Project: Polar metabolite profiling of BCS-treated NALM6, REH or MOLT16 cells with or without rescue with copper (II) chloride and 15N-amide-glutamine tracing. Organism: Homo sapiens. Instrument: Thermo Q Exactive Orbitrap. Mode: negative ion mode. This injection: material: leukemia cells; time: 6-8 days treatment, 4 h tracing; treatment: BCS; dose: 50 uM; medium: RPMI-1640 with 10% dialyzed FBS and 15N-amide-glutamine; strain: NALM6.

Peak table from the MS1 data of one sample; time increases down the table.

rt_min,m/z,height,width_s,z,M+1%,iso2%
9.18,461.075,3.3e5,6,-,-,-
9.18,522.089,2.5e5,9,-,-,-
9.18,380.056,2.5e5,6,-,-,-
9.18,386.113,2.2e5,4,-,-,-
9.20,456.087,3.9e5,15,-,-,-
9.21,217.048,1.5e6,9,-,-,-
9.21,126.005,1.4e6,10,-,-,-
9.21,367.069,1.3e6,4,-,-,-
9.21,75.009,9.4e5,16,-,-,-
9.21,249.022,6.5e5,4,-,-,-
9.21,359.060,6.1e5,4,-,-,-
9.21,438.088,4.4e5,4,-,-,-
9.21,79.957,4.3e5,4,-,-,-
9.21,373.057,4.0e5,4,-,-,-
9.23,322.022,1.4e6,10,1,5,-
9.23,379.053,9.7e5,10,-,-,-
9.23,351.035,7.4e5,15,-,-,-
9.23,367.035,6.9e5,6,-,-,-
9.23,359.027,6.1e5,3,-,-,-
9.25,117.021,1.2e6,41,-,-,-
9.25,350.050,5.8e5,6,-,-,-
9.27,454.157,1.7e5,20,1,14,-
9.27,376.006,1.3e5,22,-,-,-
9.28,112.990,2.0e6,12,-,-,-
9.28,131.036,1.6e6,19,-,-,-
9.28,272.089,1.0e6,28,-,-,-
9.28,353.993,7.9e5,4,-,-,-
9.28,374.054,7.9e5,7,-,-,-
9.28,382.064,7.2e5,12,-,-,-
9.28,369.004,4.6e5,4,-,-,-
9.30,231.063,1.4e6,4,-,-,-
9.30,607.940,1.1e6,21,-,-,-
9.32,390.017,1.3e5,23,-,-,-
9.33,72.993,6.5e5,10,-,-,-
9.33,359.026,6.1e5,4,-,-,-
9.34,341.110,1.8e5,17,-,-,-
9.35,175.272,1.1e6,7,-,-,-
9.37,608.943,2.0e5,22,-,-,-
9.37,351.087,1.5e5,20,-,-,-
9.37,517.142,1.3e5,12,-,-,-
9.37,375.003,1.2e6,19,-,-,-
9.37,549.060,6.8e5,22,-,-,-
9.37,393.014,6.4e5,21,-,-,-
9.37,350.883,5.2e5,7,-,-,-
9.37,423.079,5.0e5,7,-,-,-
9.37,437.105,4.4e5,4,-,-,-
9.39,253.003,1.4e6,21,-,-,-
9.40,131.048,1.7e6,12,-,-,-
9.40,389.014,1.3e6,18,-,-,-
9.40,73.029,1.1e6,13,-,-,-
9.40,303.466,9.8e5,4,-,-,-
9.40,535.076,8.0e5,12,-,-,-
9.40,234.992,7.4e5,15,-,-,-
9.40,682.129,5.8e5,13,-,-,-
9.40,351.232,4.6e5,7,-,-,-
9.40,277.943,4.6e5,4,-,-,-
9.40,550.060,4.3e5,4,-,-,-
9.40,447.059,3.8e5,4,-,-,-
9.42,459.088,1.2e5,12,-,-,-
9.42,445.092,1.2e5,10,-,-,-
9.42,170.011,1.3e6,19,-,-,-
9.42,341.073,7.2e5,4,-,-,-
9.44,375.015,4.3e5,15,-,-,-
9.45,437.021,9.8e5,4,-,-,-
9.45,339.057,9.7e5,33,-,-,-
9.45,354.065,6.8e5,12,-,-,-
9.45,391.089,5.0e5,13,-,-,-
9.45,572.002,4.2e5,4,-,-,-
9.47,345.058,1.8e6,12,1,16,-
9.47,262.077,7.4e5,9,-,-,-
9.47,337.089,5.7e5,10,-,-,-
9.47,609.935,4.4e5,4,-,-,-
9.47,543.061,3.7e5,4,1,9,-
9.47,567.028,3.3e5,4,-,-,-
9.49,571.054,2.8e5,22,1,18,-
9.50,292.068,1.2e6,13,-,-,-
9.50,327.048,8.6e5,7,-,-,-
9.50,468.100,6.0e5,8,1,6,-
9.50,161.047,5.9e5,7,-,-,-
9.50,565.036,4.9e5,4,-,-,-
9.50,503.079,3.8e5,4,-,-,-
9.50,387.068,3.8e5,20,-,-,-
9.50,322.078,3.0e5,4,-,-,-
9.50,513.121,2.9e5,4,-,-,-
9.50,333.078,2.8e5,4,-,-,-
9.50,348.059,2.7e5,6,-,-,-
9.51,570.998,1.3e6,5,-,-,-
9.51,392.065,5.5e5,33,-,-,-
9.51,291.073,3.9e5,12,-,-,-
9.51,551.072,1.6e5,13,-,-,-
9.51,394.987,1.5e5,6,-,-,-
9.51,431.095,1.2e5,17,1,29,-
9.51,496.096,1.2e5,29,-,-,-
9.51,472.056,1.2e5,38,-,-,-
9.52,174.998,1.9e6,4,-,-,-
9.52,351.073,1.8e6,4,-,-,-
9.52,359.059,1.3e6,4,-,-,-
9.52,373.029,1.1e6,6,-,-,-
9.52,367.069,8.5e5,7,-,-,-
9.52,278.060,7.6e5,25,-,-,-
9.52,345.049,4.9e5,4,-,-,-
9.52,88.012,4.9e5,7,-,-,-
9.52,362.053,3.7e5,4,-,-,-
9.52,254.992,3.1e5,6,-,-,-
9.54,247.047,1.0e6,16,-,-,-
9.54,157.016,6.9e5,6,-,-,-
9.54,242.177,4.4e5,4,-,-,-
9.54,265.020,4.2e5,4,-,-,-
9.54,309.047,3.9e5,4,-,-,-
9.54,295.068,2.9e5,12,-,-,-
9.54,251.042,2.7e5,17,-,-,-
9.54,460.079,2.1e5,7,-,-,-
9.57,321.047,1.6e6,22,1,19,-
9.57,386.066,1.3e6,19,-,-,-
9.57,409.099,9.5e5,32,-,-,-
9.57,155.000,8.9e5,16,-,-,-
9.57,130.016,7.7e5,25,-,-,-
9.57,327.034,5.7e5,10,-,-,-
9.57,461.075,5.6e5,13,-,-,-
9.57,390.049,5.4e5,21,-,-,-
9.57,206.031,4.5e5,26,-,-,-
9.57,367.076,2.7e5,10,-,-,-
9.57,475.087,2.2e5,4,-,-,-
9.57,394.063,2.0e5,13,1,16,-
9.57,391.011,1.9e5,4,-,-,-
9.57,231.052,1.8e5,18,-,-,-
9.57,292.075,1.7e5,4,-,-,-
9.57,439.073,1.6e5,7,-,-,-
9.57,336.056,1.6e5,4,-,-,-
9.57,304.068,1.5e5,6,-,-,-
9.59,112.990,1.3e6,6,-,-,-
9.59,392.053,8.0e5,24,-,-,-
9.59,201.022,7.9e5,25,-,-,-
9.59,489.070,7.1e5,10,-,-,-
9.59,408.060,5.5e5,16,-,-,-
9.59,389.034,4.9e5,13,-,-,-
9.59,168.014,3.7e5,26,-,-,-
9.59,259.046,3.6e5,7,-,-,-
9.59,262.057,2.6e5,11,-,-,-
9.59,389.084,2.2e5,8,-,-,-
9.59,406.080,2.2e5,4,-,-,-
9.59,409.008,2.0e5,16,-,-,-
9.59,278.053,1.9e5,9,-,-,-
9.59,583.024,1.8e5,4,-,-,-
9.59,379.089,1.7e5,20,-,-,-
9.59,390.999,1.7e5,15,-,-,-
9.59,465.089,1.6e5,7,-,-,-
9.59,398.094,1.6e5,9,-,-,-
9.59,362.110,1.5e5,6,-,-,-
9.59,335.017,1.5e5,4,-,-,-
9.61,344.060,1.2e6,10,-,-,-
9.62,229.977,1.2e6,14,-,-,-
9.62,369.057,1.1e6,19,1,14,-
9.62,161.011,7.5e5,73,-,-,-
9.62,208.047,5.3e5,12,-,-,-
9.62,287.041,3.6e5,12,-,-,-
9.62,338.073,3.5e5,9,-,-,-
9.62,293.052,3.0e5,23,-,-,-
9.62,384.079,2.1e5,9,-,-,-
9.62,259.057,2.1e5,4,-,-,-
9.62,346.045,2.0e5,6,-,-,-
9.62,256.237,1.8e5,39,-,-,-
9.62,255.063,1.6e5,15,-,-,-
9.62,376.088,1.5e5,4,-,-,-
9.62,507.081,1.5e5,28,-,-,-
9.62,340.061,1.4e5,13,-,-,-
9.62,333.028,1.4e5,10,-,-,-
9.62,316.037,1.4e5,12,-,-,-
9.62,410.103,1.4e5,28,-,-,-
9.62,382.101,1.2e5,3,-,-,-
9.62,569.132,1.2e5,3,-,-,-
9.62,435.061,1.1e5,13,-,-,-
9.62,350.976,1.1e5,7,-,-,-
9.64,315.081,3.4e5,9,-,-,-
9.64,344.049,1.7e5,13,-,-,-
9.64,147.045,1.0e6,12,-,-,-
9.64,74.025,9.1e5,16,-,-,-
9.64,390.081,9.0e5,10,-,-,-
9.64,213.983,5.5e5,61,-,-,-
9.64,317.033,4.8e5,16,1,9,-
9.64,394.052,4.8e5,21,-,-,-
9.64,358.091,4.3e5,11,-,-,-
9.64,505.066,4.2e5,6,-,-,-
9.64,160.027,3.8e5,26,-,-,-
9.64,322.078,3.3e5,9,-,-,-
9.64,108.044,2.7e5,10,-,-,-
9.64,131.025,2.5e5,9,-,-,-
9.64,276.073,2.5e5,9,-,-,-
9.64,249.062,2.5e5,9,-,-,-
9.64,321.083,1.7e5,29,-,-,-
9.64,427.074,1.6e5,4,-,-,-
9.64,407.063,1.6e5,16,-,-,-
9.64,290.052,1.5e5,6,-,-,-
9.64,407.045,1.5e5,19,-,-,-
9.64,360.095,1.4e5,19,-,-,-
9.64,248.050,1.4e5,4,-,-,-
9.64,408.079,1.3e5,4,-,-,-
9.64,332.063,1.2e5,6,-,-,-
9.64,242.081,1.2e5,6,-,-,-
9.66,319.079,3.4e5,22,-,-,-
9.66,102.057,2.1e6,12,-,-,-
9.66,182.010,2.0e6,38,-,-,-
9.66,152.061,1.7e6,12,-,-,-
9.66,168.029,1.3e6,12,-,-,-
9.66,169.993,1.0e6,31,-,-,-
9.66,104.036,9.8e5,12,-,-,-
9.66,550.119,6.1e5,13,-,-,-
9.66,505.145,3.3e5,9,-,-,-
9.66,154.029,3.3e5,6,-,-,-
9.66,568.129,1.7e5,15,-,-,-
9.66,136.042,1.7e5,10,-,-,-
9.66,405.029,1.4e5,10,-,-,-
9.66,333.047,1.3e5,9,-,-,-
9.66,348.047,1.3e5,4,-,-,-
9.66,453.016,1.2e5,22,-,-,-
9.66,411.079,1.2e5,4,-,-,-
9.66,409.063,1.2e5,9,-,-,-
9.66,382.985,1.2e5,4,-,-,-
9.66,664.119,1.1e5,3,-,-,-
9.66,425.004,1.1e5,12,-,-,-
9.69,573.031,1.1e6,15,1,27,9
9.69,121.031,5.6e5,232,-,-,-
9.69,337.042,5.0e5,15,-,-,-
9.69,175.007,3.8e5,7,-,-,-
9.69,185.988,3.4e5,19,-,-,-
9.69,407.013,3.3e5,37,1,30,-
9.69,175.044,3.1e5,7,-,-,-
9.69,122.987,3.0e5,12,-,-,-
9.69,319.048,2.8e5,19,-,-,-
9.69,175.051,2.7e5,7,-,-,-
9.69,118.016,2.4e5,9,-,-,-
9.69,115.078,2.0e5,13,-,-,-
9.69,233.031,1.5e5,9,-,-,-
9.69,391.069,1.5e5,42,-,-,-
9.69,407.084,1.4e5,16,-,-,-
9.69,238.979,1.4e5,4,-,-,-
9.69,433.063,1.3e5,4,-,-,-
9.69,395.053,1.1e5,22,-,-,-
9.69,279.061,1.1e5,13,-,-,-
9.71,329.113,4.7e5,10,1,15,-
9.71,244.060,1.7e6,16,-,-,-
9.71,112.990,7.5e5,6,-,-,-
9.71,589.026,4.4e5,11,1,19,-
9.71,168.045,4.1e5,13,-,-,-
9.71,405.068,3.8e5,13,-,-,-
9.71,165.021,3.3e5,41,-,-,-
9.71,374.085,2.1e5,27,-,-,-
9.71,96.009,2.0e5,20,-,-,-
9.71,355.053,1.7e5,18,-,-,-
9.71,184.980,1.7e5,6,-,-,-
9.71,580.066,1.7e5,8,-,-,-
9.71,471.026,1.6e5,16,-,-,-
9.71,83.025,1.6e5,6,-,-,-
9.71,551.123,1.5e5,9,-,-,-
9.71,200.026,1.4e5,6,-,-,-
9.71,219.052,1.4e5,7,-,-,-
9.71,153.021,1.4e5,13,-,-,-
9.71,102.028,1.3e5,12,-,-,-
9.73,306.008,1.7e5,12,-,-,-
9.73,389.053,1.4e5,29,-,-,-
9.74,154.016,4.5e5,32,-,-,-
9.74,139.025,4.5e5,18,-,-,-
9.74,262.018,3.9e5,13,-,-,-
9.74,294.083,3.9e5,16,-,-,-
9.74,353.009,3.6e5,15,1,17,-
9.74,278.999,3.3e5,20,-,-,-
9.74,535.028,2.5e5,24,-,-,-
9.74,185.113,2.4e5,29,-,-,-
9.74,174.042,2.3e5,15,-,-,-
9.74,125.026,2.2e5,18,-,-,-
9.74,218.068,1.8e5,9,-,-,-
9.74,221.031,1.6e5,8,-,-,-
9.74,190.951,1.6e5,6,-,-,-
9.74,152.982,1.5e5,10,-,-,-
9.74,372.039,1.2e5,15,-,-,-
9.74,488.074,1.1e5,19,-,-,-
9.76,366.068,7.1e5,18,-,-,-
9.76,134.049,4.9e5,15,-,-,-
9.76,333.068,2.9e5,55,-,-,-
9.76,138.988,2.6e5,25,-,-,-
9.76,262.077,2.5e5,9,-,-,-
9.76,86.025,2.1e5,19,-,-,-
9.76,175.045,2.0e5,6,-,-,-
9.76,343.092,1.8e5,11,-,-,-
9.76,226.019,1.6e5,10,-,-,-
9.76,129.094,1.4e5,10,-,-,-
9.76,229.959,1.4e5,9,-,-,-
9.76,273.026,1.3e5,7,-,-,-
9.76,353.073,1.2e5,4,-,-,-
9.79,175.088,1.2e6,12,-,-,-
9.79,324.066,3.0e5,22,-,-,-
9.79,189.005,2.0e5,22,-,-,-
9.79,141.021,1.6e5,15,-,-,-
9.79,278.002,1.2e5,12,-,-,-
9.81,261.073,1.8e6,12,-,-,-
9.81,78.959,4.8e5,16,-,-,-
9.81,686.122,2.3e5,13,1,32,-
9.81,172.027,1.7e5,18,-,-,-
9.81,331.049,1.6e5,19,-,-,-
9.81,109.042,1.5e5,31,-,-,-
9.81,211.002,1.3e5,7,-,-,-
9.81,84.009,1.3e5,6,-,-,-
9.81,259.978,1.1e5,6,-,-,-
9.84,80.965,5.6e5,101,-,-,-
9.84,118.053,4.4e5,13,-,-,-
9.84,110.026,3.0e5,16,-,-,-
9.84,139.005,2.5e5,20,-,-,-
9.84,360.026,2.3e5,10,-,-,-
9.84,352.089,1.7e5,15,-,-,-
9.84,301.047,1.3e5,10,-,-,-
9.84,402.049,1.1e5,10,-,-,-
9.84,248.042,1.1e5,10,-,-,-
9.85,361.023,7.5e5,13,-,-,-
9.85,300.049,2.3e5,15,-,-,-
9.86,137.042,1.6e6,12,-,-,-
9.86,132.032,9.1e5,13,-,-,-
9.86,349.042,8.7e5,41,1,21,-
9.86,339.960,7.2e5,16,1,13,11
9.86,335.063,5.0e5,16,-,-,-
9.86,525.038,4.2e5,10,-,-,-
9.86,143.109,3.9e5,47,-,-,-
9.86,697.052,3.0e5,13,-,-,-
9.86,263.041,2.8e5,28,-,-,-
9.86,503.017,2.5e5,12,-,-,-
9.86,199.992,2.4e5,18,-,-,-
9.86,197.983,2.1e5,6,-,-,-
9.86,171.141,2.1e5,28,-,-,-
9.86,247.094,1.9e5,12,-,-,-
9.86,171.031,1.8e5,7,-,-,-
9.86,179.047,1.7e5,13,-,-,-
9.86,503.026,1.6e5,12,-,-,-
9.86,304.043,1.5e5,12,-,-,-
9.86,93.035,1.5e5,13,-,-,-
9.86,526.088,1.3e5,9,-,-,-
9.86,187.026,1.2e5,9,-,-,-
9.86,347.062,1.2e5,12,-,-,-
9.86,387.057,1.1e5,6,-,-,-
9.88,320.063,1.8e6,22,-,-,-
9.88,355.025,2.9e5,9,-,-,-
9.88,369.021,2.8e5,12,-,-,-
9.88,327.047,2.5e5,15,-,-,-
9.88,135.058,2.3e5,36,-,-,-
9.88,433.087,1.9e5,6,1,42,-
9.88,136.035,1.9e5,42,-,-,-
9.88,116.037,1.9e5,18,-,-,-
9.88,227.203,1.5e5,4,-,-,-
9.88,354.073,1.5e5,13,-,-,-
9.88,530.106,1.5e5,9,-,-,-
9.88,252.022,1.4e5,6,-,-,-
9.88,172.959,1.4e5,13,-,-,-
9.88,425.017,1.4e5,10,-,-,-
9.88,248.969,1.3e5,7,-,-,-
9.90,569.013,9.0e5,10,1,27,5
9.91,89.025,2.1e6,6,-,-,-
9.91,174.965,6.2e5,10,-,-,-
9.91,678.073,4.1e5,12,1,23,-
9.91,558.065,3.9e5,11,1,18,-
9.91,114.021,3.9e5,23,-,-,-
9.91,171.067,3.8e5,13,-,-,-
9.91,251.526,3.5e5,4,-,-,-
9.91,477.070,3.5e5,19,-,-,-
9.91,102.020,3.0e5,32,-,-,-
9.91,197.058,2.5e5,12,-,-,-
9.91,226.084,1.8e5,10,-,-,-
9.91,363.057,1.7e5,12,-,-,-
9.91,334.126,1.6e5,13,-,-,-
9.91,154.995,1.2e5,10,-,-,-
9.91,345.094,1.1e5,3,-,-,-
9.93,351.006,1.6e5,12,-,-,-
9.93,78.959,1.8e6,10,-,-,-
9.93,515.034,3.9e5,9,-,-,-
9.93,144.032,3.8e5,26,-,-,-
9.93,152.997,3.8e5,12,-,-,-
9.93,537.017,3.0e5,10,-,-,-
9.93,317.028,2.8e5,3,-,-,-
9.93,124.042,2.4e5,19,-,-,-
9.93,199.171,2.2e5,42,-,-,-
9.93,166.056,2.1e5,32,-,-,-
9.93,321.066,1.8e5,25,-,-,-
9.93,406.044,1.8e5,20,-,-,-
9.93,286.051,1.7e5,9,-,-,-
9.93,401.991,1.7e5,10,-,-,-
9.93,523.076,1.6e5,20,-,-,-
9.93,198.987,1.6e5,26,-,-,-
9.93,135.947,1.4e5,20,-,-,-
9.93,197.914,1.2e5,6,-,-,-
9.93,309.047,1.2e5,20,-,-,-
9.93,408.034,1.1e5,15,-,-,-
9.95,566.980,5.5e5,10,-,-,-
9.95,499.061,1.6e5,10,-,-,-
9.95,546.101,1.2e5,12,-,-,-
9.96,251.024,1.2e6,13,-,-,-
9.96,192.989,5.7e5,13,-,-,-
9.96,126.021,3.9e5,29,-,-,-
9.96,508.054,3.4e5,13,1,20,-
9.96,365.003,3.3e5,13,-,-,-
9.96,336.071,3.0e5,10,-,-,-
9.96,248.984,2.9e5,10,-,-,-
9.96,362.053,2.0e5,11,-,-,-
9.96,869.065,1.8e5,10,-,-,-
